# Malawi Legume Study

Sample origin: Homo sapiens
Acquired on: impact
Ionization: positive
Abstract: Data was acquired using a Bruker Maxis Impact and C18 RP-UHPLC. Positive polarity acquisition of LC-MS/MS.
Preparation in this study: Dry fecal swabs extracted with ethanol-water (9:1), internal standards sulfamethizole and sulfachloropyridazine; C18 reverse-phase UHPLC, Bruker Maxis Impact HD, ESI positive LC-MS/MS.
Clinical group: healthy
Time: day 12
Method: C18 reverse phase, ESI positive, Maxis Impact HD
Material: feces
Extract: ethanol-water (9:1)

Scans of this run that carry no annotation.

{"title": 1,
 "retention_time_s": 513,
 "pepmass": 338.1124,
 "Mz": [80.947, 97.102, 109.099, 121.027, 130.986, 170.976, 245.187, 250.972, 290.243, 318.185, 336.054, 336.196],
 "ab": [71, 56, 82, 53, 56, 59, 68, 47, 56, 50, 100, 56]}

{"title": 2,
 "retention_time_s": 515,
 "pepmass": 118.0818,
 "Mz": [76.933, 77.935, 115.967],
 "ab": [100, 70, 51]}

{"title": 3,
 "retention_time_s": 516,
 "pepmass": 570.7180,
 "Mz": [80.947, 90.055, 172.978, 184.890, 200.955, 209.205, 228.954, 265.099, 265.252, 282.898, 284.813, 285.295, 311.294, 312.328, 354.802, 384.736, 387.218, 401.298, 403.246, 404.741, 405.031, 481.970, 524.774, 537.215, 546.374, 550.973, 553.091, 566.368, 568.567, 568.922, 570.722],
 "ab": [6, 7, 7, 21, 9, 7, 9, 8, 7, 11, 8, 7, 12, 10, 8, 8, 10, 8, 9, 6, 6, 7, 13, 8, 9, 7, 11, 8, 40, 7, 100]}

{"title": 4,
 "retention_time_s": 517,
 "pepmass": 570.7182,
 "Mz": [82.027, 184.887, 185.879, 190.899, 197.012, 200.960, 206.881, 209.109, 211.203, 242.846, 261.100, 279.080, 282.270, 287.193, 300.289, 302.825, 342.776, 346.787, 368.995, 400.740, 410.750, 429.107, 446.713, 447.791, 453.262, 487.285, 498.831, 525.154, 531.083, 545.435, 567.863, 568.360, 568.566, 570.719],
 "ab": [5, 11, 5, 4, 4, 6, 5, 4, 5, 5, 5, 4, 4, 5, 12, 5, 4, 5, 5, 6, 4, 5, 5, 5, 7, 6, 5, 5, 9, 5, 4, 6, 13, 100]}

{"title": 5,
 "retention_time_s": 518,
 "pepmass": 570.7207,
 "Mz": [80.948, 87.044, 89.062, 90.981, 117.090, 182.122, 184.887, 186.123, 190.902, 202.890, 207.053, 215.148, 232.113, 241.976, 255.053, 269.002, 275.202, 282.283, 300.292, 306.209, 311.291, 321.198, 321.328, 325.229, 371.242, 375.938, 385.217, 445.283, 458.805, 467.309, 549.459, 551.701, 567.541, 568.548, 568.582, 570.717],
 "ab": [11, 7, 5, 8, 8, 8, 10, 7, 8, 8, 6, 7, 8, 7, 7, 8, 5, 10, 16, 8, 7, 6, 6, 7, 7, 6, 7, 7, 7, 6, 8, 9, 10, 9, 17, 100]}

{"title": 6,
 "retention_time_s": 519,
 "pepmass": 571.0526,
 "Mz": [123.115, 198.123, 199.116, 200.957, 208.054, 219.179, 244.166, 259.243, 266.860, 273.194, 298.946, 335.786, 336.925, 342.754, 343.765, 371.241, 385.745, 401.723, 402.720, 409.276, 409.837, 447.724, 458.046, 487.140, 487.338, 492.797, 504.675, 551.705, 568.484, 568.521, 568.562, 568.699, 571.055],
 "ab": [5, 5, 4, 7, 4, 5, 11, 4, 3, 6, 4, 6, 4, 5, 4, 4, 5, 3, 4, 6, 4, 4, 4, 5, 3, 5, 3, 5, 4, 4, 20, 4, 100]}

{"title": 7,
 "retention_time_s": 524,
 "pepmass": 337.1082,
 "Mz": [168.068, 196.985, 200.948, 205.201, 265.112, 270.860, 273.881, 279.159, 291.880, 331.860, 335.310, 337.104],
 "ab": [5, 5, 4, 6, 6, 4, 7, 4, 6, 5, 8, 100]}

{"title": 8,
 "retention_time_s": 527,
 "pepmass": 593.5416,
 "Mz": [80.952, 101.061, 171.102, 180.103, 190.891, 216.927, 245.227, 264.272, 265.249, 280.920, 282.789, 284.814, 288.160, 300.283, 300.303, 309.275, 311.290, 312.298, 319.176, 372.242, 403.764, 450.171, 456.834, 457.404, 576.404, 576.537, 589.774, 590.080, 590.224, 590.403, 590.493, 590.640, 590.736, 591.074, 591.351, 591.408],
 "ab": [5, 5, 5, 5, 4, 6, 5, 9, 11, 5, 6, 5, 5, 5, 6, 5, 9, 5, 6, 5, 5, 5, 5, 5, 6, 4, 5, 25, 10, 100, 5, 7, 38, 19, 7, 7]}

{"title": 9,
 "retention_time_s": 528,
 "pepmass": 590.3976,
 "Mz": [90.977, 117.089, 118.094, 124.121, 247.256, 263.234, 264.271, 311.299, 352.794, 457.811, 516.341, 587.453, 587.550, 588.552, 590.399],
 "ab": [5, 4, 6, 4, 3, 4, 7, 6, 3, 3, 3, 5, 100, 45, 68]}

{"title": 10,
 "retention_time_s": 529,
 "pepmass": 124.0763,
 "Mz": [83.059, 84.047, 93.042, 107.064, 115.963, 116.974],
 "ab": [100, 41, 25, 21, 20, 29]}

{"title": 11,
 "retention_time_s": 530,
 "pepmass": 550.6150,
 "Mz": [80.937, 80.949, 82.946, 123.079, 144.923, 184.108, 184.843, 190.894, 215.050, 242.849, 243.210, 258.954, 264.270, 277.951, 296.323, 298.347, 299.296, 299.353, 300.294, 301.863, 343.766, 347.799, 370.860, 384.735, 413.884, 414.781, 416.031, 451.727, 461.659, 462.723, 479.379, 505.223, 506.530, 547.413, 547.869, 548.297],
 "ab": [14, 28, 24, 10, 20, 10, 14, 10, 19, 14, 14, 14, 12, 13, 11, 100, 11, 19, 12, 11, 14, 21, 15, 31, 16, 12, 15, 12, 15, 18, 11, 13, 14, 31, 18, 10]}

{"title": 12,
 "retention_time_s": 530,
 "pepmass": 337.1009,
 "Mz": [90.977, 119.086, 132.047, 152.010, 167.921, 213.137, 225.034, 252.176, 252.828, 267.124, 270.856, 303.319, 308.809, 321.309, 324.815, 332.058, 335.221, 335.301, 337.105],
 "ab": [3, 3, 3, 3, 3, 2, 2, 3, 2, 2, 3, 2, 3, 2, 3, 2, 3, 2, 100]}

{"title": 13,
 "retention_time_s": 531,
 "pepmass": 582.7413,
 "Mz": [80.949, 81.032, 89.057, 109.029, 115.075, 117.089, 157.096, 181.948, 184.899, 185.111, 186.122, 190.902, 200.859, 208.884, 215.145, 225.182, 243.162, 247.833, 248.167, 254.286, 267.170, 268.906, 273.694, 297.291, 329.833, 351.228, 371.167, 381.015, 389.248, 429.259, 487.270, 525.265, 535.542, 545.357, 579.511, 580.871],
 "ab": [50, 91, 37, 40, 41, 74, 44, 41, 40, 77, 51, 53, 40, 34, 100, 37, 49, 67, 57, 36, 51, 37, 36, 37, 37, 40, 61, 34, 44, 43, 53, 47, 43, 47, 39, 37]}

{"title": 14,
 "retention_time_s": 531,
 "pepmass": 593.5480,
 "Mz": [121.100, 135.125, 157.124, 184.887, 185.893, 190.909, 205.187, 227.165, 236.221, 245.224, 247.242, 263.234, 264.270, 265.278, 283.269, 309.281, 310.311, 311.292, 318.841, 381.773, 384.754, 388.842, 421.915, 427.751, 531.336, 576.575, 577.575, 589.444, 590.067, 590.291, 590.398, 590.557, 590.734, 591.064, 591.401, 591.757],
 "ab": [6, 3, 4, 8, 4, 4, 4, 4, 4, 6, 4, 13, 8, 4, 4, 15, 4, 10, 4, 4, 4, 6, 4, 4, 4, 12, 13, 4, 54, 4, 100, 6, 74, 23, 12, 4]}

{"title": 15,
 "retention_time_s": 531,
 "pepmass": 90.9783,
 "Mz": [88.009],
 "ab": [100]}

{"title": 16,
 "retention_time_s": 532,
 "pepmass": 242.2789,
 "Mz": [85.103, 90.974, 105.028, 106.958, 145.982, 177.978, 182.893, 183.089, 184.868, 184.888, 185.886, 186.097, 187.120, 224.038, 225.075],
 "ab": [100, 38, 50, 26, 38, 32, 26, 31, 26, 91, 49, 35, 35, 24, 25]}

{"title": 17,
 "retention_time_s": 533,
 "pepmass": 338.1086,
 "Mz": [83.088, 110.061, 135.002, 158.967, 185.874, 190.915, 255.125, 270.977, 307.187, 336.301, 338.108],
 "ab": [20, 28, 29, 28, 30, 22, 18, 40, 21, 37, 100]}

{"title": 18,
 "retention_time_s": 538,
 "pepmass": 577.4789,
 "Mz": [90.068, 149.938, 155.032, 157.121, 158.019, 158.944, 158.963, 168.068, 185.896, 190.901, 208.002, 216.922, 226.944, 233.991, 237.238, 240.239, 258.891, 264.173, 264.266, 265.272, 276.985, 282.283, 286.971, 324.911, 410.759, 439.411, 440.820, 482.765, 512.819, 517.080, 521.374, 541.408, 559.542, 574.493, 575.414, 577.477],
 "ab": [7, 8, 8, 7, 9, 9, 8, 7, 7, 9, 7, 19, 8, 10, 7, 7, 8, 9, 12, 8, 8, 14, 8, 8, 11, 10, 9, 15, 15, 8, 7, 8, 7, 8, 39, 100]}

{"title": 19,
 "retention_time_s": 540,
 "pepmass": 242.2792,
 "Mz": [107.970, 161.072, 184.171, 184.889, 204.100, 212.083, 238.875, 239.018],
 "ab": [71, 100, 62, 56, 91, 59, 76, 94]}

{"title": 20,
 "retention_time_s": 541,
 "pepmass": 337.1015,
 "Mz": [169.035, 173.073, 202.992, 215.018, 252.882, 260.123, 269.872, 320.150, 322.205, 323.334, 335.163, 337.105],
 "ab": [5, 3, 5, 3, 5, 5, 4, 3, 3, 4, 4, 100]}

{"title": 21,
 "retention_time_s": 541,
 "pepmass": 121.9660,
 "Mz": [94.065, 121.965],
 "ab": [6, 100]}

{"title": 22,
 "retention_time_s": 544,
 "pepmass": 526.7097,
 "Mz": [80.948, 82.949, 107.970, 115.959, 142.070, 158.965, 184.888, 189.025, 190.902, 191.875, 191.902, 206.893, 208.910, 216.992, 218.920, 226.952, 312.247, 320.869, 324.801, 342.776, 344.782, 359.821, 360.994, 387.056, 390.860, 393.164, 399.048, 446.700, 456.835, 482.675, 486.986, 523.614, 523.840, 524.329, 524.606, 524.825],
 "ab": [14, 16, 15, 7, 7, 24, 31, 7, 100, 7, 19, 8, 42, 9, 17, 43, 9, 20, 7, 12, 8, 8, 13, 14, 7, 11, 9, 9, 12, 8, 8, 24, 13, 28, 7, 33]}

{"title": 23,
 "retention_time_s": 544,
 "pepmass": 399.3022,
 "Mz": [80.949, 90.967, 90.975, 176.079, 184.886, 186.890, 190.895, 194.196, 208.907, 230.898, 233.062, 253.191, 257.884, 264.977, 274.014, 283.799, 284.817, 302.828, 322.305, 327.206, 334.215, 383.268, 397.322],
 "ab": [38, 31, 44, 33, 70, 87, 47, 39, 30, 44, 31, 33, 38, 27, 42, 25, 100, 75, 45, 38, 28, 34, 39]}

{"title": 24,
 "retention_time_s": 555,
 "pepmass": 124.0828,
 "Mz": [83.061, 84.060],
 "ab": [100, 55]}

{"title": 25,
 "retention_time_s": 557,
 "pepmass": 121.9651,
 "Mz": [121.965, 122.059, 122.093],
 "ab": [100, 9, 12]}

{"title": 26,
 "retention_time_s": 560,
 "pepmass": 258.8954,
 "Mz": [90.976, 175.041, 192.880, 208.018, 212.884, 225.117, 236.899],
 "ab": [100, 11, 6, 7, 7, 7, 6]}

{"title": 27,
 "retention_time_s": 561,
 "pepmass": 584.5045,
 "Mz": [80.949, 82.944, 90.981, 128.951, 152.967, 170.015, 184.882, 185.026, 190.904, 193.983, 217.082, 263.105, 263.958, 283.255, 300.235, 314.972, 322.874, 344.771, 362.935, 399.921, 400.932, 412.860, 416.775, 418.978, 427.259, 440.957, 448.809, 476.909, 498.796, 515.659, 550.091, 558.017, 575.015, 582.369, 582.870, 584.496],
 "ab": [40, 12, 12, 10, 11, 18, 20, 15, 44, 18, 15, 12, 12, 16, 15, 12, 16, 11, 11, 11, 10, 16, 11, 13, 12, 16, 15, 14, 21, 13, 10, 20, 11, 74, 44, 100]}

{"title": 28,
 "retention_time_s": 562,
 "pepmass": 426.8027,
 "Mz": [80.946, 85.029, 90.977, 121.099, 132.984, 149.036, 184.888, 190.903, 192.992, 208.907, 221.069, 226.914, 226.949, 231.250, 255.055, 258.817, 258.890, 267.073, 300.016, 338.278, 358.038, 367.249, 384.177, 396.140, 424.486, 425.227],
 "ab": [7, 10, 100, 9, 5, 6, 15, 18, 7, 8, 7, 6, 12, 6, 6, 7, 14, 6, 10, 8, 6, 12, 8, 7, 8, 10]}

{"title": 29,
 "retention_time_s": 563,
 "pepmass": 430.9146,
 "Mz": [90.978, 111.080, 158.966, 165.010, 169.030, 174.117, 184.886, 226.953, 228.951, 239.233, 250.920, 262.990, 276.784, 279.156, 347.794, 360.200, 360.234, 366.159, 388.967, 389.250, 390.957, 397.260, 428.304, 429.289, 429.325],
 "ab": [20, 7, 12, 4, 5, 4, 12, 100, 4, 5, 5, 10, 4, 4, 4, 4, 4, 6, 4, 6, 4, 5, 11, 14, 20]}

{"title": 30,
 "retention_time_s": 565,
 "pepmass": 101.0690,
 "Mz": [98.008, 101.071],
 "ab": [6, 100]}

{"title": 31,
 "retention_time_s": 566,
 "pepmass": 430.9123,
 "Mz": [90.977, 91.982, 143.002, 158.964, 171.128, 175.105, 175.129, 175.146, 177.886, 184.883, 190.903, 203.049, 204.985, 217.187, 226.950, 227.954, 228.959, 230.991, 250.890, 265.960, 294.929, 345.077, 345.155, 362.931, 365.031, 366.991, 411.007, 426.656, 428.311, 428.349, 428.735, 429.168, 429.311, 429.360],
 "ab": [50, 7, 5, 19, 7, 5, 4, 5, 9, 8, 9, 5, 6, 6, 100, 4, 6, 9, 7, 6, 5, 4, 5, 7, 4, 4, 4, 4, 15, 9, 7, 4, 18, 5]}

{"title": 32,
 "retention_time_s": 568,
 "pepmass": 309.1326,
 "Mz": [80.947, 107.048, 174.010, 181.088, 182.861, 184.888, 205.033, 226.936, 240.900, 240.964, 266.985, 309.131],
 "ab": [12, 9, 6, 7, 12, 27, 6, 9, 6, 9, 6, 100]}

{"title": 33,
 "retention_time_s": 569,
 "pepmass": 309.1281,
 "Mz": [107.967, 135.157, 175.052, 193.161, 196.109, 204.074, 229.938, 266.984, 267.098, 293.286, 299.265, 307.025, 307.206, 309.130],
 "ab": [11, 6, 9, 7, 8, 8, 9, 11, 6, 8, 7, 6, 7, 100]}

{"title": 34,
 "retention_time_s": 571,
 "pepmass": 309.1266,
 "Mz": [140.900, 140.950, 149.089, 174.938, 175.035, 184.889, 223.086, 262.043, 262.866, 263.135, 265.261, 269.002, 290.172, 307.103, 307.148, 307.220, 309.130],
 "ab": [5, 5, 4, 4, 4, 8, 4, 6, 8, 5, 8, 4, 5, 6, 8, 4, 100]}

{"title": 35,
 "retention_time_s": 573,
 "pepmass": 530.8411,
 "Mz": [90.977, 107.087, 109.095, 152.109, 158.964, 159.109, 161.022, 190.903, 191.903, 209.924, 226.951, 227.947, 243.946, 247.138, 250.090, 284.787, 294.938, 299.064, 307.882, 325.121, 346.960, 350.801, 360.156, 362.922, 366.937, 368.944, 369.184, 394.898, 394.966, 397.031, 413.177, 413.809, 417.850, 464.972, 502.908, 529.215],
 "ab": [24, 5, 3, 6, 31, 4, 5, 11, 6, 3, 100, 6, 3, 5, 5, 4, 8, 6, 3, 3, 4, 4, 4, 7, 4, 5, 4, 4, 3, 4, 5, 4, 4, 4, 4, 4]}

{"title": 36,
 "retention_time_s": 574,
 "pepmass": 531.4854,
 "Mz": [87.976, 90.977, 158.964, 191.905, 217.065, 226.952, 228.955, 294.936, 529.204, 531.485],
 "ab": [3, 11, 17, 5, 3, 100, 4, 4, 4, 63]}

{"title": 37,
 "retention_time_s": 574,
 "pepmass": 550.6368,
 "Mz": [80.950, 105.003, 107.972, 140.979, 190.006, 190.901, 215.056, 216.925, 217.127, 226.948, 243.936, 247.057, 252.968, 269.938, 277.023, 289.174, 297.309, 298.291, 298.346, 298.982, 299.353, 312.828, 312.990, 337.105, 363.996, 370.068, 381.265, 393.978, 454.978, 547.353, 547.863, 548.343, 548.407, 548.609, 548.649, 550.631],
 "ab": [2, 1, 4, 2, 2, 1, 2, 3, 1, 4, 2, 1, 2, 1, 1, 1, 1, 2, 12, 2, 2, 2, 2, 1, 1, 1, 2, 2, 2, 3, 1, 2, 4, 4, 2, 100]}

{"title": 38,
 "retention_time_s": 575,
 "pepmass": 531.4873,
 "Mz": [85.103, 90.977, 158.965, 175.108, 191.901, 226.951, 227.955, 362.919, 465.956, 517.496, 529.381, 531.487],
 "ab": [2, 10, 9, 2, 2, 59, 3, 2, 2, 2, 3, 100]}

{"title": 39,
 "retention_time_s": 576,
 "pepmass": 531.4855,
 "Mz": [90.977, 123.936, 158.965, 182.091, 184.889, 226.922, 226.950, 227.164, 263.232, 297.150, 324.900, 326.906, 352.794, 361.248, 362.927, 383.157, 394.894, 395.114, 396.970, 403.052, 418.847, 458.434, 482.186, 529.559, 529.926, 531.486],
 "ab": [4, 2, 10, 2, 2, 3, 41, 1, 1, 1, 1, 1, 2, 1, 2, 1, 2, 1, 1, 1, 2, 2, 1, 2, 1, 100]}

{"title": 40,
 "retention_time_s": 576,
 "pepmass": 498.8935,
 "Mz": [80.950, 90.977, 105.004, 120.987, 132.990, 154.995, 158.961, 166.166, 206.894, 207.152, 216.933, 226.951, 227.952, 240.280, 261.101, 284.811, 286.812, 294.937, 295.904, 296.878, 298.881, 313.198, 361.021, 362.931, 388.749, 401.217, 430.910, 431.986, 435.054, 436.926, 452.140, 453.848, 496.142, 496.275, 496.339, 497.310],
 "ab": [7, 23, 7, 12, 14, 7, 17, 6, 8, 11, 11, 100, 7, 6, 7, 13, 8, 8, 6, 10, 7, 8, 8, 40, 10, 7, 18, 10, 8, 8, 9, 7, 15, 7, 8, 8]}
